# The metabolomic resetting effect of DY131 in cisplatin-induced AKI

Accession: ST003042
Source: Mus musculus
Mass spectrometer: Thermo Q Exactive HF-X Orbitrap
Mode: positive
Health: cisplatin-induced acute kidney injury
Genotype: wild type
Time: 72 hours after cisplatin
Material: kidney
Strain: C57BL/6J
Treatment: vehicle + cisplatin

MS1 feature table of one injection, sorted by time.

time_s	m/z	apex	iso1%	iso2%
153	866.6	3.0e5	-	-
153	165.1	2.9e5	-	-
153	208.2	2.5e5	-	-
153	140.1	2.4e5	-	-
153	169.1	2.4e5	-	-
153	186.1	1.5e5	-	-
153	109.1	1.3e5	-	-
153	253.1	1.1e5	-	-
153	178.1	9.9e4	-	-
153	96.0	8.1e4	-	-
153	187.1	6.9e4	-	-
153	106.0	5.8e4	-	-
154	137.0	3.5e5	-	-
154	83.1	3.4e5	-	-
154	285.1	2.0e5	-	-
154	288.3	1.2e5	-	-
154	167.2	6.8e4	-	-
154	141.1	5.8e4	-	-
154	80.0	4.7e4	-	-
154	193.1	4.5e4	-	-
155	129.1	2.0e5	-	-
155	337.3	1.3e5	-	-
155	290.1	5.9e4	-	-
155	267.1	3.9e4	-	-
155	117.1	2.8e4	-	-
156	95.1	4.2e5	-	-
156	283.1	1.9e5	-	-
156	237.2	6.3e4	-	-
156	159.1	5.8e4	-	-
156	394.3	2.9e4	-	-
157	366.3	3.2e5	28	-
157	157.1	5.9e4	-	-
157	183.1	5.3e4	-	-
157	384.3	4.6e4	-	-
157	115.1	4.2e4	-	-
158	385.3	3.8e5	-	-
158	342.3	2.9e5	-	-
158	340.3	2.1e5	-	-
159	864.6	2.5e5	56	-
159	867.6	1.8e5	-	-
160	339.3	1.7e5	-	-
160	160.1	1.3e5	-	-
160	557.3	1.2e5	-	-
160	882.6	1.2e5	-	-
161	256.3	2.4e5	-	-
161	386.3	1.2e5	-	-
162	860.6	2.8e5	-	-
162	633.5	1.6e5	-	-
162	858.6	3.3e5	-	-
162	508.3	1.5e5	-	-
162	244.3	1.4e5	-	-
163	484.3	1.7e5	-	-
165	583.5	2.3e5	-	-
166	87.5	1.2e5	-	-
170	623.5	2.4e5	-	-
171	140.0	1.9e5	-	-
173	601.5	4.0e5	-	-
173	603.5	2.3e5	-	-
175	704.5	4.1e5	-	-
175	199.0	2.5e5	-	-
175	832.6	1.6e5	-	-
175	75.0	8.0e4	-	-
176	776.6	3.8e5	-	-
176	692.6	3.2e5	55	-
177	690.5	2.2e5	-	-
177	74.1	1.9e5	-	-
177	100.1	1.2e5	-	-
177	194.2	7.2e4	-	-
178	206.1	2.5e5	-	-
178	678.5	2.0e5	-	-
178	140.1	1.8e5	-	-
178	288.2	1.2e5	-	-
178	130.1	1.0e5	-	-
178	628.5	6.5e4	-	-
178	375.1	4.9e4	-	-
179	110.0	2.5e5	-	-
179	171.2	1.7e5	-	-
179	167.0	1.2e5	-	-
179	120.1	1.0e5	-	-
179	153.1	8.6e4	-	-
179	144.1	5.2e4	-	-
179	97.0	3.3e5	-	-
179	169.1	2.5e5	-	-
179	99.0	2.4e5	-	-
179	339.3	1.0e5	-	-
179	303.1	6.4e4	-	-
180	286.1	2.9e5	-	-
180	104.1	2.5e5	-	-
180	247.1	2.1e5	-	-
182	198.0	3.6e5	-	-
185	129.1	3.6e5	-	-
186	94.0	3.0e5	-	-
187	160.1	4.3e5	-	-
188	83.0	2.8e5	-	-
188	336.1	2.2e5	-	-
188	446.1	2.1e5	-	-
189	167.0	1.9e5	-	-
190	130.2	2.4e5	-	-
190	342.0	1.9e5	-	-
190	553.1	1.7e5	-	-
